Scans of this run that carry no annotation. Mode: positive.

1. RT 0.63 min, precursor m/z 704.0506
over 50%: 644.009 | 15 to 50%: 645.013 | 4 to 15%: 86.098 207.016 300.993 313.030 335.917 338.993 345.011 355.047 490.900 535.972 549.017 601.997 612.956 622.046 625.311 645.091

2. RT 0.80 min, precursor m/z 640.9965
over 50%: 115.038 278.060 284.973 356.963 381.144 382.973 415.969 481.989 488.926 513.953 550.924 623.005 640.994 | 15 to 50%: 425.220 481.205 519.003 628.899

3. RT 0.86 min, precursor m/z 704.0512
over 50%: 644.007 | 15 to 50%: 433.995 645.017 | 4 to 15%: 143.072 172.943 223.102 352.947 359.034 427.342 441.100 445.992 455.986 479.710 494.502 497.990 512.935 518.429 554.001

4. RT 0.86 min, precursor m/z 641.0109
over 50%: 318.003 568.981 602.020 641.011 | 15 to 50%: 232.996 273.013 330.946 337.971 394.941 409.486 431.998 435.986 483.044 508.826 519.992 538.995 552.494 620.986

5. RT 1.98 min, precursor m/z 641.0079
over 50%: 247.026 272.057 276.071 376.867 398.994 404.158 452.013 513.172 544.268 604.469 637.967 641.016 | 15 to 50%: 211.906 391.017 406.952 457.958 521.152 623.053

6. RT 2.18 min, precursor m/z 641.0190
over 50%: 602.018 | 15 to 50%: 267.061 269.988 284.939 286.933 301.980 304.874 350.823 355.965 364.883 429.973 440.962 453.885 468.550 480.037 542.030 546.003 582.021

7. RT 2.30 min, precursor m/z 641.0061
over 50%: 371.998 641.011 | 15 to 50%: 134.989 192.887 192.937 200.974 264.935 264.999 347.046 398.061 414.479 463.114 479.041 506.963 532.035 543.438 581.900 601.983

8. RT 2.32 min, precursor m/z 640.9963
over 50%: 392.011 540.435 640.996 | 15 to 50%: 222.959 226.970 296.888 356.966 373.967 383.011 412.933 422.925 434.918 473.951 517.993 519.003 599.122 602.016 625.358

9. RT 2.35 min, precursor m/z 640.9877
over 50%: 235.098 240.926 247.932 254.896 305.993 385.032 413.979 435.088 458.871 459.013 474.979 487.570 544.450 546.900 552.058 601.992 603.512 617.971

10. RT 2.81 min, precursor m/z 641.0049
over 50%: 195.032 223.055 225.896 228.022 231.057 372.983 390.291 428.976 472.985 479.082 482.382 493.148 549.103 550.102 589.988 602.023 639.348 641.000

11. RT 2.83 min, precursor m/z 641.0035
over 50%: 641.011 | 15 to 50%: 224.977 269.019 285.050 324.945 340.079 349.019 391.780 393.967 415.933 482.023 498.004 505.006 524.086 540.005 547.969 621.795 622.038

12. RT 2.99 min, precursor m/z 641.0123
over 50%: 235.082 259.996 323.181 327.040 334.949 351.971 360.857 364.030 523.089 523.872 524.457 560.584 600.719 622.058 | 15 to 50%: 244.867 349.028 351.141 437.957

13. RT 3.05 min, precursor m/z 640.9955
over 50%: 136.054 216.886 221.013 225.993 243.112 290.043 309.058 352.069 371.246 461.978 479.979 482.504 484.099 493.029 542.492 552.180 554.807 602.063

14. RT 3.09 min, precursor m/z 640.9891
over 50%: 166.975 203.029 243.049 245.997 265.008 345.247 441.479 466.954 468.918 477.064 522.623 526.968 540.012 548.543 551.563 598.417 | 15 to 50%: 204.973 272.862

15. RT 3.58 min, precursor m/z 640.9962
over 50%: 500.027 525.546 590.985 602.039 607.864 641.004 | 15 to 50%: 130.046 134.929 227.126 244.105 291.043 294.985 297.020 458.935 488.930 489.985 558.955 582.264

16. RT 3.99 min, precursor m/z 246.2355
over 50%: 98.062 156.026 181.923 219.111 223.078 | 15 to 50%: 76.970 109.062 146.048 161.057 168.110 173.040 223.001 231.988

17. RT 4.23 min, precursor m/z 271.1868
over 50%: 271.190 | 4 to 15%: 97.066 145.016 180.980 181.014 187.989 189.008 189.035 197.032 219.005 248.046 249.049 259.129

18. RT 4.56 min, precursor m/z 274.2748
over 50%: 274.272 | 4 to 15%: 123.118 137.018 179.105 187.024 196.075 210.027 215.012 218.061 222.934 256.271 272.113

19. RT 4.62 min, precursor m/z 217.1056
over 50%: 217.103 | 4 to 15%: 77.007 145.098 159.103 168.080 173.009 173.068 177.020 193.006 198.064 198.111

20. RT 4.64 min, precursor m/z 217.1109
over 50%: 134.013 175.006 181.082 | 15 to 50%: 84.960 145.943 151.938 159.967 163.997 166.055 187.995 209.035

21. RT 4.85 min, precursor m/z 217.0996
over 50%: 113.986 151.923 170.911 183.062 193.031 | 15 to 50%: 158.151 176.940 185.047 194.000 200.985 213.012

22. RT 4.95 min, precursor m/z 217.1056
over 50%: 217.105 | 15 to 50%: 131.001 | 4 to 15%: 177.021 186.012 186.057 193.001 197.015 212.917

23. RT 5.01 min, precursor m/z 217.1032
over 50%: 217.103 | 4 to 15%: 79.059 100.971 133.930 149.012 151.934 169.991 176.099 177.013 193.001 198.162 202.013 207.014

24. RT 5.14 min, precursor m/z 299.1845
over 50%: 299.184 | 4 to 15%: 119.003 127.005 127.997 130.998 135.007 143.094 159.002 167.043 227.058 245.228 253.173 258.141 261.061 272.999 284.062 297.134 297.249

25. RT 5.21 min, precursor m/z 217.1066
over 50%: 217.106 | 4 to 15%: 138.970 144.047 144.983 157.027 170.961 181.987 193.971 197.002

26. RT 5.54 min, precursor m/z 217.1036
over 50%: 217.106 | 4 to 15%: 100.988 105.030 136.047 139.050 153.976 165.009 177.005 177.081 190.098 191.025 192.995 194.083 205.038 211.013

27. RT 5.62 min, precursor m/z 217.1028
over 50%: 217.105 | 4 to 15%: 109.102 116.971 129.049 153.085 156.100 165.063 183.987 191.009 198.175 204.057 211.998 213.977

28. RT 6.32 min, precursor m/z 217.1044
over 50%: 217.104 | 4 to 15%: 131.006 132.994 138.100 161.061 165.017 174.015 178.994 192.928 193.002 193.997 194.795 198.989 203.101 212.097 215.023

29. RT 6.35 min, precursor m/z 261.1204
over 50%: 113.074 154.057 161.127 163.091 167.025 176.935 187.862 204.053 220.967 225.116 237.002 248.961

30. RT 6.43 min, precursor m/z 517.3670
over 50%: 517.372 | 4 to 15%: 221.116 234.053 255.080 275.075 332.072 342.911 359.220 365.094 375.230 384.978 405.281 423.202 437.137 441.248 482.859 484.019 513.041

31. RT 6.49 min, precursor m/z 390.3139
over 50%: 74.935 156.102 168.986 179.025 239.230 242.906 274.893 292.246 302.178 304.037 307.144 341.118 353.030 353.183 357.994 361.901 377.080 | 15 to 50%: 290.998

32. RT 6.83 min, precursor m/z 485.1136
over 50%: 485.117 | 4 to 15%: 125.092 188.102 224.062 270.983 296.904 337.110 366.066 409.315 464.991 465.140 482.290 483.360 | up to 4%: 217.074 248.985 282.265 296.989 440.261

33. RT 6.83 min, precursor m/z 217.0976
over 50%: 217.102 | 4 to 15%: 80.948 121.027 128.988 192.009

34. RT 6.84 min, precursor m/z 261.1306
over 50%: 261.130 | 4 to 15%: 80.947 143.097 216.990 240.062 253.084 259.313

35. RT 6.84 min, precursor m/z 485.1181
over 50%: 196.048 216.068 218.090 265.031 279.141 301.064 331.116 331.289 382.072 388.196 456.908

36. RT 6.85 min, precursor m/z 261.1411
over 50%: 132.989 219.015 259.157 | 15 to 50%: 122.057

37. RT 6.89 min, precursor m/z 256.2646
over 50%: 256.266 | 4 to 15%: 85.030 98.972 116.107 151.075 158.989 172.169 183.018

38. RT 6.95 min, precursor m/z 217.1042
over 50%: 217.107 | 4 to 15%: 149.007 174.957

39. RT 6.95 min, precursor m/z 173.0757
over 50%: 173.079 | 4 to 15%: 118.913 131.929 133.913 149.938 155.044

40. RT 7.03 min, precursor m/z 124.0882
over 50%: 124.087 | 4 to 15%: 79.057 | up to 4%: 107.061

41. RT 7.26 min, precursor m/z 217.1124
over 50%: 175.101 194.938 215.143 | 15 to 50%: 213.995

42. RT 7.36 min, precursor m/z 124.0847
over 50%: 124.086 | 4 to 15%: 83.059

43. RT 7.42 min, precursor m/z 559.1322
over 50%: 559.136 | 4 to 15%: 225.047 226.050 284.066 357.064 367.297 371.125 | up to 4%: 208.028 223.065 228.028 240.970 268.984 356.058 371.102 374.099 435.124 510.143 515.132

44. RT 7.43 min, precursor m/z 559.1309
over 50%: 559.133 | 15 to 50%: 373.100 | 4 to 15%: 131.084 223.057 225.049 355.067 357.066 371.107 372.098 375.100 | up to 4%: 113.061 224.063 299.081 301.064 314.173 358.079 439.233 476.981

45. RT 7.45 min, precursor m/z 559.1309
over 50%: 559.131 | 15 to 50%: 373.100 | 4 to 15%: 223.062 226.067 246.167 299.043 355.068 356.073 374.101 375.090 520.310 537.272 | up to 4%: 205.191 251.139 281.181 298.086 299.134 516.811

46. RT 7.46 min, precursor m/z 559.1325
over 50%: 559.131 | 4 to 15%: 85.103 206.994 225.046 227.043 227.128 276.009 280.985 281.295 299.064 301.064 311.131 374.099 411.355 556.823 | up to 4%: 252.030 287.904 375.084

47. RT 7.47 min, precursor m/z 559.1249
over 50%: 559.133 | 4 to 15%: 225.044 262.063 278.970 284.044 301.060 335.229 358.075 373.105 399.859 435.362 557.225 | up to 4%: 286.004 288.008 297.074 503.026 503.361 557.171

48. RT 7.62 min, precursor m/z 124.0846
over 50%: 124.087 | 4 to 15%: 99.949 122.021

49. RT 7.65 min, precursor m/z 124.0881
over 50%: 124.087 | 4 to 15%: 84.047 115.964

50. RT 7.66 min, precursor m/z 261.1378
over 50%: 200.027 220.067 227.056

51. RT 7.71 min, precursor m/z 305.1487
over 50%: 303.149 | 15 to 50%: 111.117 204.104 265.254 287.200

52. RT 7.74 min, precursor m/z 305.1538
over 50%: 305.157 | 4 to 15%: 130.888 165.049 167.996 171.067 177.052 230.935 303.103 303.255

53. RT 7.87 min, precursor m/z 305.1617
over 50%: 90.061 138.904 243.134 261.912 269.860 281.018

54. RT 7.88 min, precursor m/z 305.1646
over 50%: 83.073 190.899 191.069

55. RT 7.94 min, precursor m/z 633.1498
over 50%: 633.147 | 4 to 15%: 223.068 224.063 225.057 227.041 285.019 355.080 358.065 371.099 373.092 431.085 449.108 631.577 | up to 4%: 266.983 357.068 372.096 374.104 629.870

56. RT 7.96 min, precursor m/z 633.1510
over 50%: 633.150 | 4 to 15%: 225.050 373.093 374.096 429.082 447.118 | up to 4%: 226.054 285.016 297.083 301.066 331.023 342.005 356.074 357.070 358.102 371.106 372.102 614.274

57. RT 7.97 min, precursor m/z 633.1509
over 50%: 633.149 | 4 to 15%: 223.024 224.067 225.066 357.056 371.102 372.101 373.101 631.360 631.541 | up to 4%: 184.887 210.007 223.066 225.127 226.043 267.996 447.825 538.629

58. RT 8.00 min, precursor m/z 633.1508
over 50%: 633.152 | 4 to 15%: 140.902 223.062 225.058 302.202 335.226 357.068 373.091 584.055 597.021 601.096 631.576 | up to 4%: 99.080 213.072 215.036 227.064 375.075 445.009

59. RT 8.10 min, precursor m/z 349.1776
over 50%: 111.115 153.094 199.095 223.171 347.134 | 15 to 50%: 211.040 233.146 249.188 253.129 263.124 279.154 284.099 293.140 331.146 345.197

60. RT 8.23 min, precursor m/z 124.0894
over 50%: 124.087 | up to 4%: 84.054 116.980

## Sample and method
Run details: blank or medium control
